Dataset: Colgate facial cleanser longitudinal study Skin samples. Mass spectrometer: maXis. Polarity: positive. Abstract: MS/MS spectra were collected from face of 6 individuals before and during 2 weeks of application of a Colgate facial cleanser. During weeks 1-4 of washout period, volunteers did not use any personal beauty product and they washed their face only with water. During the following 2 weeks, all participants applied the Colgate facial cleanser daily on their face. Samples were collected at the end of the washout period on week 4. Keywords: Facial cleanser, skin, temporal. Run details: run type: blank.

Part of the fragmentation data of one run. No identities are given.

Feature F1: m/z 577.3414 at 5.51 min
strong (>30%): 575.346 577.336
medium (5-30%): 193.117 267.158 278.102 337.099 361.193 389.222 399.236 401.232 435.227 517.273 574.358 575.272

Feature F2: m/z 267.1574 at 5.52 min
strong (>30%): 267.155
medium (5-30%): 83.083 97.062 139.114 149.091 149.131 155.102 184.053 211.110 224.109 231.102 248.261 249.149 250.146

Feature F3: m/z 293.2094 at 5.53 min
strong (>30%): 293.207
medium (5-30%): 111.005 137.097 167.110 171.113 173.134 177.125 190.135 194.131 247.210 276.205 277.154 277.215 291.188

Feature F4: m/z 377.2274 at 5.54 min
strong (>30%): 267.161 375.214 377.231
medium (5-30%): 83.080 109.065 167.138 176.122 189.126 249.149 269.150 279.236 335.115 361.267 375.252

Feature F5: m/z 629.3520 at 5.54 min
strong (>30%): 171.103 227.132 253.146 319.226 333.205 337.110 415.242 423.237 441.252 442.245 593.332 595.334 611.345 627.377

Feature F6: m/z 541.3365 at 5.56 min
strong (>30%): 183.105 189.108 227.124 245.136 370.223 399.240 523.330 539.355 541.333
medium (5-30%): 81.072 143.106 213.111 369.221 427.254

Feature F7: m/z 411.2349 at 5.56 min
strong (>30%): 411.234
medium (5-30%): 99.045 111.078 141.097 211.118 221.109 243.185 258.173 281.186 303.211 308.193 324.183 331.214 409.218

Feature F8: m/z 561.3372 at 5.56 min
strong (>30%): 559.328 561.343
medium (5-30%): 151.074 185.129 197.152 205.115 245.135 261.153 285.137 295.157 515.278 517.340 541.337 543.335

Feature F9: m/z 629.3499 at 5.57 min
strong (>30%): 95.084 161.127 227.126 228.126 232.152 333.202 389.219 397.236 475.218 590.437 609.323 627.376 627.436 629.352

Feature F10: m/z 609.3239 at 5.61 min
strong (>30%): 609.331
medium (5-30%): 119.084 211.093 228.133 229.140 421.213 573.264 591.372 606.344 606.404 607.325 607.394
weak (<5%): 222.114 437.218

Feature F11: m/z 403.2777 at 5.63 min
strong (>30%): 403.281
medium (5-30%): 153.127 165.087 267.187 401.276
weak (<5%): 159.119 167.108 185.096 213.023 275.112 281.148 343.076 357.157 401.212

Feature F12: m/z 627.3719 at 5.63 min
strong (>30%): 163.111 227.130 415.231 592.362 609.354 624.344 625.355
medium (5-30%): 195.093 397.220 421.258 439.263 595.334 610.359 611.357

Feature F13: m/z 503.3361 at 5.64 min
strong (>30%): 501.318 503.335
medium (5-30%): 111.080 159.116 161.098 176.117 184.105 194.123 265.159 315.161 333.201 345.199 486.316 487.300

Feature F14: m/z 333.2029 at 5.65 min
strong (>30%): 333.202
medium (5-30%): 105.035 121.099 149.061 149.131 161.096 197.126 205.014 226.137 253.058 281.237 300.259 316.223 331.207

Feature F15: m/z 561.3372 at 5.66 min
strong (>30%): 293.173 345.202 347.220 401.223 401.255 402.230 559.323 559.357
medium (5-30%): 227.121 227.163 233.081 233.115 245.192 349.196

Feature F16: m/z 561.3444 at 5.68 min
strong (>30%): 559.328 561.337
medium (5-30%): 131.084 159.120 171.117 189.124 191.103 249.154 373.230 401.249 421.260 447.267 525.349 543.357

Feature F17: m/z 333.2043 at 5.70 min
strong (>30%): 333.200
medium (5-30%): 93.068 149.061 191.102 209.114 222.202 233.101 233.160 235.130 284.973 290.160 314.222 316.184 331.200

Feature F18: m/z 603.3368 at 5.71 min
strong (>30%): 227.124 397.226 601.376
medium (5-30%): 104.108 113.092 135.113 183.103 189.124 213.267 245.137 251.124 386.231 583.341 600.348

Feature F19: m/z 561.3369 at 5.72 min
strong (>30%): 559.322 559.357 561.335
medium (5-30%): 97.097 151.118 235.131 252.180 279.155 287.130 291.154 319.155 324.210 375.221 558.309

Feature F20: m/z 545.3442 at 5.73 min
strong (>30%): 545.349
medium (5-30%): 95.044 119.083 137.095 143.116 148.117 167.111 228.120 231.128 250.151 285.149 333.195 429.259 543.319

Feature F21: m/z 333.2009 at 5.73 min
strong (>30%): 331.183 333.198
medium (5-30%): 102.049 109.097 167.110 175.078 177.161 188.126 241.146 279.233 292.233 313.255 315.233 331.232

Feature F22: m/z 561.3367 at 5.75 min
strong (>30%): 559.318 561.340
medium (5-30%): 111.085 177.130 204.150 209.114 227.132 245.145 259.175 279.145 289.141 347.222 463.262 543.365

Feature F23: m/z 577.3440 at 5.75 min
strong (>30%): 121.065 159.120 227.127 275.124 276.120 293.182 337.101 361.197 383.272 500.320 531.321 559.378 575.324 575.364

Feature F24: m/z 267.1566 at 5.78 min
strong (>30%): 267.154
medium (5-30%): 121.100 139.106 153.115 181.123 191.144 205.162 209.114 251.200 264.316
weak (<5%): 111.112 113.091 187.116 250.146

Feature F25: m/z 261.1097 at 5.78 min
strong (>30%): 261.107
medium (5-30%): 81.070 163.072 185.112 213.163 227.159 244.114

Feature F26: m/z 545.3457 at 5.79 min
strong (>30%): 543.332 545.341
medium (5-30%): 189.125 199.097 227.131 230.141 299.206 333.210 362.188 371.234 429.262 487.288 527.334 543.378

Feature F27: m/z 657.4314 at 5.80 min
strong (>30%): 189.119 259.163 313.269 447.267 469.341 639.418 641.401 655.392 657.432
medium (5-30%): 203.103 227.125 297.176 654.460 655.374

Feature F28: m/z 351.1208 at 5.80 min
strong (>30%): 191.145 351.116
medium (5-30%): 95.084 101.060 109.103 124.045 167.135 236.072 245.192 263.172 307.224 329.346 334.247 349.197

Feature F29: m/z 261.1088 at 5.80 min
strong (>30%): 261.110
medium (5-30%): 130.076 182.090 206.113 219.177 224.125 243.171 243.208
weak (<5%): 101.057 151.066

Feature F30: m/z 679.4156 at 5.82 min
strong (>30%): 679.420
medium (5-30%): 167.105 201.063 223.136 227.125 333.218 365.129 435.319 451.324 491.317 676.403 677.383 677.437 677.480
